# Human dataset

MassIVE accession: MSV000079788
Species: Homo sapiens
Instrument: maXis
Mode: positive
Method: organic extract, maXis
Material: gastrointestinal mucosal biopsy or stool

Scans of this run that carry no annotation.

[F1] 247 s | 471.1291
119.039	25
123.042	27
179.107	51
195.095	39
201.160	27
207.033	37
210.087	30
210.188	56
216.178	27
234.039	27
240.161	25
275.874	26
397.267	27
411.237	26
417.334	29
454.292	61
469.180	100
471.135	86

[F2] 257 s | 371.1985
114.096	8
159.019	25
161.134	9
170.066	8
182.095	8
194.937	10
198.043	9
211.056	18
215.085	100
216.088	19
235.124	18
237.106	16
253.135	25
255.114	18
271.146	99
272.152	9
273.154	9
371.199	78

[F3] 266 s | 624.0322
393.973	4
413.977	3
455.987	3
475.993	4
477.989	6
540.005	15
558.014	6
622.029	100

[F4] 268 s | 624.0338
393.971	4
455.986	3
475.993	4
477.989	6
540.005	12
558.017	4
622.028	100

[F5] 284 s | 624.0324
393.970	4
455.987	3
475.992	3
477.989	6
540.005	15
558.017	5
622.029	100
624.034	3

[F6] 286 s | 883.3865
177.092	10
187.145	11
392.202	10
422.168	10
426.693	11
453.186	100
454.187	36
462.103	11
507.230	11
537.096	10
544.655	12
553.645	11
570.582	10
584.329	11
622.019	15
627.544	19
635.054	11
686.821	11

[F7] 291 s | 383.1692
108.081	4
112.081	4
117.962	4
121.064	9
129.072	6
147.116	7
164.084	4
173.006	4
175.017	100
178.139	4
191.181	4
193.082	5
227.049	14
231.081	14
275.069	22
275.104	5
331.132	62
381.259	5

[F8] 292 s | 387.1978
147.118	4
175.018	100
176.021	6
227.049	7
231.080	9
275.071	13
331.134	33
332.137	4

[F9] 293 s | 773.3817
175.017	8
231.081	4
275.071	4
331.134	100
332.136	15
387.196	69
388.199	14

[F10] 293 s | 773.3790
175.016	11
231.079	6
275.069	7
331.132	100
332.136	15
333.136	4
387.195	67
388.198	16

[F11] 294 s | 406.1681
133.070	6
147.112	9
167.016	5
175.017	100
176.021	6
178.059	5
193.025	18
203.010	5
223.095	5
227.048	7
231.082	13
275.069	16
313.134	5
331.130	97
331.177	11
332.136	25
333.145	10
387.193	29

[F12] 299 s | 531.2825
119.088	100
120.091	8
133.067	16
135.083	8
263.133	12

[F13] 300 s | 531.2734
107.086	3
118.086	4
119.086	100
120.089	10
133.065	18
135.080	10
263.128	8

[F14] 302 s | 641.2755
119.084	55
144.024	18
153.026	17
161.094	20
166.036	48
175.041	29
205.058	18
233.074	100
234.076	20
242.076	18
300.109	65
301.111	17
367.143	27
376.145	17
391.098	16
437.186	27
453.145	18
471.159	17

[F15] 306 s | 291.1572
116.962	13
123.024	15
131.083	14
139.037	44
159.068	22
191.047	14
192.049	22
193.056	14
195.103	56
207.067	19
218.064	26
219.062	15
232.082	13
233.155	28
234.095	17
250.125	14
251.165	54
291.159	100

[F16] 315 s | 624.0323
331.954	3
393.970	3
455.985	3
475.992	4
477.989	6
540.007	15
558.016	5
622.029	100
624.033	3

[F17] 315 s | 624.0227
361.269	5
393.966	4
477.983	6
539.999	16
558.008	6
622.021	100
624.023	3

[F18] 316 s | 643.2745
121.098	8
123.117	6
185.146	6
195.011	7
203.044	7
203.180	7
240.137	7
265.005	7
269.226	6
283.016	100
284.015	13
297.216	6
299.032	6
333.118	6
352.867	6
360.125	7
361.269	13
362.270	6

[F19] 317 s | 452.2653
107.084	6
121.098	4
131.081	3
135.112	4
149.133	5
155.008	5
167.134	3
216.058	5
233.186	5
237.219	5
280.258	13
281.262	7
311.250	100
312.254	17
313.258	4
391.212	4

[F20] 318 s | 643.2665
119.085	16
133.064	11
137.090	11
176.988	12
203.046	13
265.001	10
282.921	10
283.012	100
284.016	20
285.019	12
318.289	11
357.052	10
361.266	18
362.268	13
385.263	28
386.263	11
437.183	12
643.272	21

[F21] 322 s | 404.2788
109.060	12
140.999	16
144.041	12
169.028	13
180.005	11
184.076	17
191.838	12
223.992	15
229.115	22
238.881	12
267.094	13
277.180	13
278.054	17
288.168	13
338.675	13
364.857	12
395.895	12
404.277	100

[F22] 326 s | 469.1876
112.998	6
118.085	6
131.046	6
136.929	7
171.056	6
184.077	13
192.888	6
196.909	7
210.081	7
218.123	6
233.200	7
266.149	7
282.284	6
291.104	6
292.075	6
311.244	7
416.007	7
469.187	100

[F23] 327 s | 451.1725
121.108	6
129.100	6
138.129	6
142.020	6
181.052	6
184.071	18
220.097	6
228.018	6
238.899	6
261.082	7
297.176	6
301.116	6
307.234	6
311.262	13
331.215	7
346.848	6
361.237	6
451.173	100

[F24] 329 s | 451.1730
105.066	16
112.114	14
119.087	13
140.069	17
178.935	16
210.188	14
223.099	15
223.137	13
251.965	13
266.117	13
271.098	14
275.251	14
294.195	16
307.196	14
335.220	18
335.278	13
408.191	13
451.172	100

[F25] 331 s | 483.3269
104.107	21
105.112	5
106.124	4
125.000	13
135.123	4
137.050	4
181.037	4
184.075	100
185.075	8
186.083	4
229.067	4
255.076	4
258.110	5
337.204	6
339.289	5
355.221	4
359.252	4
464.316	7

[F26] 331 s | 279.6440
104.106	25
110.974	32
112.992	11
118.918	23
124.999	79
135.920	16
136.929	42
139.029	17
149.021	10
154.940	27
162.946	35
166.062	47
180.955	52
181.024	21
184.071	100
185.076	12
198.964	11
240.097	63

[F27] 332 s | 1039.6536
184.072	100
185.074	7
520.331	52
521.335	16
542.313	3
1039.650	8

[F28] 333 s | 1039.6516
104.108	5
184.071	100
185.075	8
337.265	3
361.271	4
362.272	5
483.236	9
497.179	5
502.283	3
520.330	43
521.331	16
542.308	15
543.310	5
1039.649	5

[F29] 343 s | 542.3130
104.106	17
124.998	3
146.982	3
184.072	100
185.075	5
258.108	3
483.240	10
484.242	3
526.320	4

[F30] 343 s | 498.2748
98.983	7
155.009	14
173.019	9
184.071	26
185.076	3
239.234	7
313.270	100
314.274	17
315.278	4
326.265	8
327.268	3
393.236	3

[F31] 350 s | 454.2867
155.008	4
282.276	13
283.279	3
313.270	100
314.273	21

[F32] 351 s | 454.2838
155.006	7
239.230	4
282.272	25
283.275	4
313.267	100
314.269	28
315.271	3

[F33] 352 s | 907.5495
216.058	4
282.271	6
313.266	100
314.268	18
393.228	9
436.269	25
437.272	5
454.280	78
455.283	20
456.284	3

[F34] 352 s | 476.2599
120.964	5
136.926	7
145.993	5
176.988	5
192.954	6
194.998	21
290.923	9
308.934	8
313.264	48
314.268	13
353.255	6
415.210	13
431.174	5
433.219	100
434.222	20
435.225	6
449.184	12
476.260	8

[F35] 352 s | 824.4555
155.005	5
216.057	6
282.271	10
283.273	4
313.265	100
314.267	24
315.269	4
393.228	7
436.269	18
437.269	6
454.277	45
455.281	15

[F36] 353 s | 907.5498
216.058	5
282.271	6
313.266	100
314.268	19
393.228	9
436.269	24
437.271	6
454.280	76
455.282	20

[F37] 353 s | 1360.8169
313.265	34
314.268	7
393.226	4
436.268	19
437.272	4
454.279	100
455.282	22
456.283	4

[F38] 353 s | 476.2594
120.962	10
136.927	8
194.998	16
290.923	8
308.936	14
313.264	47
314.266	13
346.948	6
353.256	8
415.209	12
431.172	5
433.219	100
434.222	21
435.222	7
449.183	10
450.183	6
467.193	8
476.259	7

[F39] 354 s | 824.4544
104.106	8
146.981	5
184.069	18
216.056	12
282.272	16
313.263	100
314.267	25
315.272	7
393.223	11
394.233	6
436.268	13
437.266	5
454.277	34
455.278	19
459.232	8
496.325	12
518.302	11
519.310	5

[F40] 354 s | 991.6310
104.103	19
184.068	33
478.310	8
496.323	100
497.324	44
498.325	7
991.631	26

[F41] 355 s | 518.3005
104.103	27
146.976	19
184.066	4
313.261	23
314.264	4
459.230	100
460.232	19
461.235	5
478.309	3
518.300	12

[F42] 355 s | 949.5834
104.103	9
184.067	25
478.309	6
496.320	100
497.322	27
498.324	4

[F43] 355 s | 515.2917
104.103	45
146.976	21
162.941	4
180.950	4
184.066	5
240.090	4
313.261	25
415.205	3
459.230	100
460.231	10
478.308	12
479.311	5
485.755	3
515.292	4

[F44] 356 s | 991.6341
104.104	28
184.068	45
185.070	3
478.310	16
479.313	3
496.323	100
497.052	4
497.324	73
498.325	11
510.334	3
599.415	3
991.632	29

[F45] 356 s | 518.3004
104.103	29
146.976	16
313.261	23
314.264	5
459.230	100
460.233	19
461.236	3
478.309	4
518.300	11

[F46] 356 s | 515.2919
104.103	46
146.976	21
162.940	7
184.066	5
198.960	3
240.091	3
313.261	26
314.266	4
459.230	100
460.233	10
478.308	11
479.314	3
485.756	3
515.289	4

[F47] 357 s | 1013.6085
104.103	54
105.106	4
184.066	3
459.229	36
460.232	7
496.318	10
510.334	6
515.294	6
515.792	3
518.300	100
519.303	22
520.307	6
762.943	3
763.442	4
1011.101	4
1013.606	14

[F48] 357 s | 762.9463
104.103	53
105.107	5
184.067	100
185.070	5
313.261	6
459.229	13
460.230	5
478.309	14
479.311	5
485.762	5
496.319	7
515.291	21
515.790	13
516.295	6
518.299	13
519.302	4
760.555	6
762.943	5

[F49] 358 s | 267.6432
98.984	20
104.104	34
112.989	30
118.919	63
124.999	17
130.998	15
135.921	19
136.929	100
147.113	22
154.941	33
162.948	92
166.061	16
180.958	46
184.073	47
192.956	35
209.148	16
210.966	20
216.971	16

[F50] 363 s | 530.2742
103.037	50
105.067	29
119.083	28
121.098	17
131.083	24
133.098	21
135.114	15
145.098	19
147.113	24
157.046	70
184.069	16
203.175	43
225.106	16
269.220	15
330.268	20
387.276	25
389.259	100
390.260	27

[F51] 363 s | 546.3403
104.105	16
124.997	6
146.979	19
184.069	100
185.072	5
339.280	18
340.285	5
485.251	11
486.253	5
528.328	4
544.320	5
546.340	15

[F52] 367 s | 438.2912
155.008	7
266.281	100
267.284	23
284.291	27
285.295	4
364.255	7
420.280	6
438.290	9

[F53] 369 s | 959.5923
155.009	3
216.061	5
308.290	6
339.285	92
340.288	20
419.249	7
462.291	22
463.294	5
480.302	100
481.304	22
482.307	4

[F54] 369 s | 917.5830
216.062	6
265.248	4
266.280	15
267.285	5
284.291	12
308.290	6
339.285	100
340.288	24
419.248	9
420.281	8
438.291	59
439.291	17
440.295	4
462.291	26
463.293	10
480.301	99
481.303	21
482.303	4

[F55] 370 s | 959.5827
216.059	6
308.287	6
339.282	100
340.285	19
419.245	6
462.287	24
463.289	7
480.296	90
481.299	23
482.301	4
522.339	4

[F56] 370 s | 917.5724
155.007	7
184.070	7
216.059	9
266.279	23
284.288	11
308.287	6
339.281	100
340.283	31
341.289	6
419.246	10
420.275	12
438.285	72
439.290	14
462.283	23
463.291	6
480.295	77
481.299	16
522.338	7

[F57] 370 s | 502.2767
120.963	10
136.927	7
194.998	14
210.962	6
339.209	7
339.281	39
340.286	11
361.266	8
362.264	7
379.274	10
441.224	16
442.230	7
457.188	9
459.235	100
460.240	26
475.199	24
476.204	7
502.272	10

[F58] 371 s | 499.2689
104.104	20
124.996	14
184.069	100
185.073	13
192.953	13
195.000	12
228.971	8
258.099	8
339.213	8
339.280	45
340.282	11
361.263	12
441.227	12
457.189	16
459.235	86
475.202	46
476.203	13
497.331	8

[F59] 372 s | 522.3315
104.102	22
124.994	8
184.066	100
185.068	6
339.273	4
504.319	5
522.329	20

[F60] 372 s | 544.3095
104.102	33
146.975	21
184.064	7
339.272	20
340.275	6
485.239	100
486.241	26
487.241	4
544.310	19

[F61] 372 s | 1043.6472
104.102	12
184.065	23
504.318	4
522.328	100
523.332	27
524.334	4
1043.646	11

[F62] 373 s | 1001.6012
104.102	16
184.064	22
480.321	11
504.319	4
522.327	100
523.331	25
524.331	7

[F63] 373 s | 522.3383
104.103	27
124.995	9
166.057	3
184.068	100
185.070	8
258.100	3
339.276	5
504.324	6
522.335	24

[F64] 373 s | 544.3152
104.103	39
146.976	24
184.066	10
339.276	22
340.279	5
441.222	3
485.244	100
486.247	24
487.247	5
544.313	14

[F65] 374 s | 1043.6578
104.103	16
184.067	20
504.324	5
522.333	100
523.337	28
524.339	4
1043.656	8

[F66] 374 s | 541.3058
104.103	41
146.976	20
162.940	5
184.068	7
240.091	4
339.208	4
339.276	25
340.280	5
441.220	6
475.194	3
485.243	100
486.246	15
504.261	4
504.323	11
505.326	4
511.774	3
541.306	3

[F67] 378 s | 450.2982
95.084	23
110.106	8
113.000	61
135.119	11
169.027	83
170.028	11
173.001	10
175.152	17
180.782	8
184.079	9
187.014	7
187.036	16
197.009	8
245.226	9
263.243	8
280.305	20
337.273	100
338.273	12

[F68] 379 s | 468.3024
155.008	5
296.291	20
327.285	100
328.288	21

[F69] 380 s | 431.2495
112.999	44
128.956	7
133.063	9
136.931	8
169.025	100
181.027	7
184.071	19
185.072	8
191.010	10
191.142	36
192.144	15
206.164	8
239.058	8
247.135	8
263.230	9
268.982	8
315.096	8
342.882	7

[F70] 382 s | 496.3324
104.105	10
105.108	7
124.997	11
140.068	6
150.949	5
166.060	4
184.072	100
185.072	11
211.021	5
258.104	7
292.296	11
293.297	9
310.307	4
313.268	8
478.321	6
493.310	6
494.311	5
496.333	12

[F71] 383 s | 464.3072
109.099	3
155.008	11
292.297	100
293.299	21
310.307	32
311.309	7
390.272	9
446.295	6
464.305	14

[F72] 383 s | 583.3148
98.982	16
109.099	9
124.998	9
137.131	4
155.009	100
156.011	8
184.071	100
185.077	10
186.079	6
243.025	7
267.266	12
317.059	9
341.300	52
342.304	15
421.264	8
422.258	4
422.282	4
581.349	5

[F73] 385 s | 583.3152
95.084	4
98.982	21
155.009	100
156.013	7
184.072	71
185.074	9
243.024	5
267.267	9
299.052	4
317.059	11
341.301	39
342.304	7
429.314	5
580.355	5
581.356	6

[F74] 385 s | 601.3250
98.983	4
155.009	16
261.035	4
267.263	4
335.069	5
341.301	100
342.304	23
